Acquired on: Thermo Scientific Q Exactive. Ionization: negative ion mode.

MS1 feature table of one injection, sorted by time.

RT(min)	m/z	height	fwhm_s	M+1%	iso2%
17.01	105.046	1.1e5	2	-	-
17.01	227.165	1.1e5	4	-	-
17.01	173.082	1.1e5	2	-	-
17.01	199.097	1.1e5	2	-	-
17.01	110.036	1.1e5	8	-	-
17.01	128.072	1.1e5	3	-	-
17.01	155.071	1.1e5	2	-	-
17.01	165.078	1.0e5	3	-	-
17.01	167.071	9.9e4	3	-	-
17.01	232.082	9.7e4	2	-	-
17.01	166.051	9.2e4	2	-	-
17.01	99.045	8.9e4	2	-	-
17.01	155.082	8.8e4	3	-	-
17.01	135.056	8.7e4	4	-	-
17.01	167.082	8.7e4	2	-	-
17.01	194.082	8.7e4	2	-	-
17.01	172.061	8.4e4	4	-	-
17.01	169.098	8.3e4	4	-	-
17.01	100.040	8.2e4	4	-	-
17.01	107.036	8.2e4	2	-	-
17.01	186.113	8.0e4	2	-	-
17.01	239.129	7.8e4	2	-	-
17.01	93.035	7.4e4	2	-	-
17.01	149.061	7.4e4	4	-	-
17.01	201.113	7.2e4	4	-	-
17.01	191.108	7.2e4	3	-	-
17.01	149.072	7.1e4	3	-	-
17.01	141.030	6.9e4	3	-	-
17.01	113.061	6.9e4	5	-	-
17.01	125.024	6.8e4	2	-	-
17.01	127.076	6.7e4	2	-	-
17.01	152.083	6.5e4	3	-	-
17.01	168.066	6.4e4	3	-	-
17.01	214.145	6.0e4	3	-	-
17.01	170.082	5.9e4	5	-	-
17.01	161.035	5.7e4	2	-	-
17.01	91.030	5.3e4	4	-	-
17.01	154.051	4.9e4	5	-	-
17.01	183.077	4.9e4	8	-	-
17.01	152.046	4.7e4	2	-	-
17.01	195.077	4.7e4	5	-	-
17.02	106.041	2.8e5	2	-	-
17.02	220.082	1.5e5	4	-	-
17.02	346.260	1.0e5	5	-	-
17.02	112.052	9.6e4	56	-	-
17.02	141.067	8.1e4	5	-	-
17.02	175.072	7.2e4	6	-	-
17.02	192.088	5.9e4	8	-	-
17.02	389.291	5.5e4	5	-	-
17.03	118.993	2.4e5	5	-	-
17.03	352.849	5.0e4	23	-	-
17.05	198.983	9.3e4	137	-	-
17.06	252.924	4.4e5	112	-	-
17.06	330.902	1.2e5	94	18	-
17.06	358.887	6.7e4	114	-	-
17.07	119.077	3.7e5	11	-	-
17.07	234.914	2.1e5	109	-	-
17.07	348.912	1.5e5	94	-	-
17.07	97.001	1.1e5	8	-	-
17.07	312.891	7.4e4	86	-	-
17.07	155.064	5.5e4	4	-	-
17.07	141.071	4.7e4	4	-	-
17.07	280.909	4.7e4	34	-	-
17.10	105.019	1.3e5	10	-	-
17.12	141.070	4.9e4	35	-	-
17.17	151.061	4.1e5	20	-	-
17.17	346.260	1.4e5	2	-	-
17.17	269.212	1.1e5	4	-	-
17.17	235.181	1.1e5	3	-	-
17.17	165.078	9.3e4	2	-	-
17.17	138.056	5.6e4	3	-	-
17.17	243.098	5.4e4	3	-	-
17.17	149.045	4.9e4	39	-	-
17.18	161.045	3.0e5	5	-	-
17.18	92.011	2.2e5	4	-	-
17.18	221.066	2.1e5	5	-	-
17.18	208.082	1.9e5	3	-	-
17.18	146.046	1.8e5	85	-	-
17.18	234.098	1.8e5	3	-	-
17.18	220.082	1.6e5	3	-	-
17.18	160.061	1.3e5	5	-	-
17.18	143.035	1.3e5	2	-	-
17.18	148.044	1.1e5	4	-	-
17.18	169.098	1.1e5	3	-	-
17.18	72.993	1.1e5	5	-	-
17.18	141.067	8.9e4	5	-	-
17.18	155.082	8.8e4	3	-	-
17.18	178.072	7.8e4	4	-	-
17.18	165.067	7.6e4	3	-	-
17.18	94.991	7.1e4	5	-	-
17.18	153.067	7.0e4	5	-	-
17.18	195.087	5.3e4	4	-	-
17.18	135.056	4.8e4	4	-	-
17.18	152.083	4.6e4	5	-	-
17.19	122.025	1.5e5	5	-	-
17.19	130.135	4.5e4	12	-	-
17.21	118.993	3.9e5	5	-	-
17.23	118.994	2.6e5	5	-	-
17.26	269.212	3.6e5	2	-	-
17.26	97.041	2.7e5	2	-	-
17.26	224.165	2.3e5	2	-	-
17.26	264.109	2.3e5	2	-	-
17.26	123.056	2.1e5	2	-	-
17.26	106.041	1.9e5	5	-	-
17.26	204.088	1.8e5	2	-	-
17.26	111.057	1.7e5	2	-	-
17.26	159.103	1.6e5	7	-	-
17.26	181.062	1.5e5	3	-	-
17.26	144.045	1.4e5	2	-	-
17.26	253.144	1.4e5	2	-	-
17.26	211.097	1.3e5	2	-	-
17.26	271.228	1.2e5	2	-	-
17.26	163.080	1.1e5	9	-	-
17.26	158.082	1.1e5	7	-	-
17.26	297.243	9.9e4	2	-	-
17.26	213.150	9.1e4	2	-	-
17.26	172.098	8.9e4	3	-	-
17.26	138.067	8.8e4	7	-	-
17.26	187.134	8.3e4	3	-	-
17.26	188.073	7.6e4	4	-	-
17.26	189.088	7.1e4	2	-	-
17.26	227.165	5.4e4	2	-	-
17.26	155.046	5.3e4	17	-	-
17.26	201.113	5.2e4	5	-	-
17.26	115.051	4.6e4	10	-	-
17.28	96.939	8.7e4	14	-	-
17.30	270.935	9.2e4	52	-	-
17.31	228.160	1.0e5	4	-	-
17.31	346.260	7.9e4	6	-	-
17.32	118.993	4.5e5	14	-	-
17.32	154.940	6.1e4	12	-	-
17.33	121.041	4.8e4	11	-	-
17.34	294.993	1.6e5	47	-	-
17.34	155.063	6.2e4	21	-	-
17.34	270.925	5.3e4	71	-	-
17.38	118.993	4.5e5	4	-	-
17.43	97.000	1.1e5	18	-	-
17.46	119.077	3.5e5	2	-	-
17.48	122.025	1.7e5	17	-	-
17.48	148.044	1.1e5	2	-	-
17.48	169.098	9.7e4	7	-	-
17.48	107.036	7.6e4	3	-	-
17.48	135.044	5.9e4	4	-	-
17.48	133.997	5.0e4	4	-	-
17.49	96.939	9.6e4	9	-	-
17.49	154.940	5.3e4	9	-	-
17.50	253.924	5.0e4	99	-	-
17.50	119.050	4.9e4	9	-	-
17.51	196.902	6.4e4	56	-	-
17.54	298.931	6.1e4	112	-	-
17.55	120.041	6.2e4	18	-	-
17.56	196.904	5.0e4	18	-	-
17.57	119.077	3.3e5	2	-	-
17.60	118.993	2.0e5	4	-	-
17.60	260.976	8.7e4	80	-	-
17.60	294.906	6.2e4	29	-	-
17.61	122.025	1.1e5	4	-	-
17.61	97.000	8.8e4	6	-	-
17.63	276.895	8.0e4	124	-	-
17.68	192.911	1.4e5	67	-	-
17.68	154.940	4.9e4	4	-	-
17.69	135.045	3.3e5	2	-	-
17.71	195.906	4.2e5	91	-	-
17.71	313.931	1.2e5	28	-	-
17.71	273.883	9.0e4	30	-	-
17.71	256.950	5.0e4	46	-	-
17.72	236.953	2.6e5	51	-	-
17.72	154.939	7.2e4	4	-	-
17.74	122.025	1.2e5	8	-	-
17.74	148.044	5.7e4	3	-	-
17.76	200.943	7.0e4	147	-	-
17.76	155.064	6.3e4	5	-	-
17.76	97.001	5.8e4	5	-	-
17.76	96.939	5.2e4	16	-	-
17.77	155.064	7.9e4	7	-	-
17.77	247.990	5.6e4	45	-	-
17.77	141.070	5.1e4	21	-	-
17.78	118.993	2.8e5	4	-	-
17.79	122.025	1.0e5	4	-	-
17.80	227.005	8.6e4	70	-	-
17.80	278.920	6.4e4	51	-	-
17.80	356.898	5.9e4	38	-	-
17.84	118.993	4.3e5	7	5	-
17.84	154.940	8.0e4	11	-	-
17.84	140.963	5.2e4	48	-	-
17.85	237.950	9.6e4	26	-	-
17.85	232.925	6.4e4	26	-	-
17.87	118.993	2.7e5	4	-	-
17.87	232.979	1.6e5	31	-	-
17.87	135.045	1.1e5	7	-	-
17.87	208.934	7.5e4	15	-	-
17.89	123.035	7.5e4	2	-	-
17.90	223.020	7.4e4	36	-	-
17.91	119.077	3.1e5	14	-	-
17.93	201.025	9.4e4	16	-	-
17.93	166.984	2.7e5	161	-	-
17.93	154.947	2.2e5	26	-	-
17.93	173.957	1.0e5	26	-	-
17.93	96.985	6.7e4	84	-	-
17.96	276.931	1.1e5	104	-	-
17.96	138.971	5.9e4	73	-	-
17.98	91.030	4.6e4	8	-	-
17.98	278.000	2.1e5	47	-	-
17.98	336.898	8.9e4	32	-	-
17.98	174.955	6.0e4	25	-	-
18.00	157.006	1.5e5	152	-	-
18.00	162.960	6.1e4	28	-	-
18.00	300.968	5.5e4	29	-	-
18.00	141.071	4.6e4	38	-	-
18.01	119.076	2.6e5	4	-	-
18.01	196.994	2.1e5	32	-	-
18.02	95.010	7.1e4	19	-	-
18.05	402.359	1.4e5	17	27	-
18.07	154.939	8.6e4	17	-	-
18.08	258.921	6.0e4	105	-	-
18.10	155.064	8.5e4	5	-	-
18.11	121.039	2.7e5	4	-	-
18.12	95.980	3.6e5	108	-	-
18.12	165.021	6.5e4	22	-	-
18.13	94.951	7.1e4	23	-	-
18.16	157.976	2.5e5	56	-	-
18.16	91.030	5.1e4	11	-	-
18.17	154.940	7.7e4	5	-	-
18.17	94.951	6.6e4	5	-	-
18.17	117.004	4.6e4	7	-	-
18.20	181.947	1.1e5	167	-	-
18.21	201.025	7.3e4	17	-	-
18.22	95.011	7.3e4	12	-	-
18.24	119.077	2.3e5	11	-	-
18.25	96.977	2.6e5	104	-	-
18.26	165.021	7.4e4	4	-	-
18.30	165.020	6.8e4	2	-	-
18.31	106.987	7.3e4	40	-	-
18.33	107.994	5.9e4	42	-	-
18.33	91.030	4.8e4	9	-	-
18.34	105.954	6.0e4	40	-	-
18.35	146.909	6.0e4	48	-	-
18.36	155.063	8.4e4	26	-	-
18.38	117.004	4.8e4	5	-	-
18.39	165.020	8.5e4	12	-	-
18.41	165.021	8.4e4	5	-	-
18.41	279.960	5.6e4	57	-	-
18.43	106.024	6.0e4	34	-	-
18.46	118.994	2.0e5	8	-	-
18.47	106.041	4.6e5	11	-	-
18.49	339.927	9.9e4	49	27	-
18.51	117.004	5.9e4	6	-	-
18.55	357.938	1.4e5	45	-	-
18.55	201.025	5.1e4	3	-	-
18.56	117.929	1.8e5	46	-	-
18.56	316.921	5.9e4	35	-	-
18.57	124.984	4.4e5	57	-	-
18.58	161.914	2.6e5	34	-	-
18.58	158.939	1.9e5	50	-	-
18.58	231.943	1.7e5	40	-	-
18.58	183.037	1.2e5	48	-	-
18.58	141.020	8.0e4	10	-	-
18.58	115.921	7.5e4	30	-	-
18.59	118.918	8.5e4	82	-	-
18.59	114.934	8.1e4	40	-	-
18.60	99.926	8.6e4	47	-	-
18.60	103.015	6.1e4	51	-	-
18.60	106.025	5.6e4	28	-	-
18.61	134.895	2.9e5	52	-	-
18.61	159.939	7.5e4	61	-	-
18.61	95.010	6.6e4	29	-	-
18.64	91.030	7.2e4	18	-	-
18.65	117.004	5.9e4	22	-	-
18.69	119.076	1.5e5	5	-	-
18.69	136.892	1.0e5	43	-	-
18.69	165.021	8.9e4	6	-	-
18.72	303.997	6.7e4	48	-	-
18.73	118.927	4.6e4	42	-	-
18.74	160.935	2.5e5	51	-	-
18.76	304.086	1.0e5	39	-	-
18.82	118.993	1.7e5	7	-	-
18.83	165.021	1.0e5	19	-	-
18.84	165.041	1.2e5	50	-	-
18.85	119.077	1.7e5	4	-	-
18.85	155.064	7.0e4	8	-	-
18.85	95.010	6.0e4	8	-	-
18.87	91.030	6.2e4	14	-	-
18.89	118.994	1.8e5	7	-	-
18.90	119.077	1.7e5	3	-	-
18.92	119.076	1.5e5	4	-	-
18.93	118.993	1.7e5	2	-	-
18.94	165.041	1.2e5	7	-	-
18.94	265.181	7.1e4	65	-	-
18.94	154.940	6.8e4	8	-	-
18.94	94.951	5.3e4	8	-	-
18.98	106.041	4.6e5	3	-	-
18.98	91.030	6.8e4	39	-	-
18.98	132.057	5.8e4	7	-	-
19.06	154.940	6.5e4	6	-	-
19.06	94.951	5.3e4	5	-	-
19.07	118.993	1.4e5	2	-	-
19.07	165.041	9.3e4	2	-	-
19.07	165.021	9.0e4	4	-	-
19.11	165.041	1.0e5	2	-	-
19.12	119.077	1.4e5	3	-	-
19.12	155.064	5.1e4	3	-	-
19.14	165.020	9.6e4	5	-	-
19.15	118.993	1.7e5	6	-	-
19.15	165.041	1.2e5	7	-	-
19.15	154.940	6.1e4	6	-	-
19.15	140.963	4.8e4	6	-	-
19.18	119.077	1.5e5	4	-	-
19.18	155.064	6.1e4	6	-	-
19.25	154.940	5.9e4	18	-	-
19.26	165.041	1.1e5	4	-	-
19.26	165.021	9.9e4	4	-	-
19.27	155.064	5.3e4	11	-	-
19.27	141.071	4.6e4	5	-	-
19.34	165.041	1.1e5	8	-	-
19.34	165.021	1.0e5	12	-	-
19.39	118.993	1.8e5	8	-	-
19.45	118.993	1.4e5	6	-	-
19.47	119.077	1.7e5	4	-	-
19.48	106.041	2.8e5	4	-	-
19.51	165.041	1.1e5	4	-	-
19.53	141.070	6.1e4	44	-	-
19.58	165.041	1.1e5	18	-	-
19.59	165.021	9.9e4	10	-	-
19.61	118.993	1.8e5	12	-	-
19.66	140.964	5.2e4	4	-	-
19.84	165.021	9.8e4	11	-	-
19.88	114.936	5.2e4	9	-	-
19.96	165.021	1.0e5	9	-	-
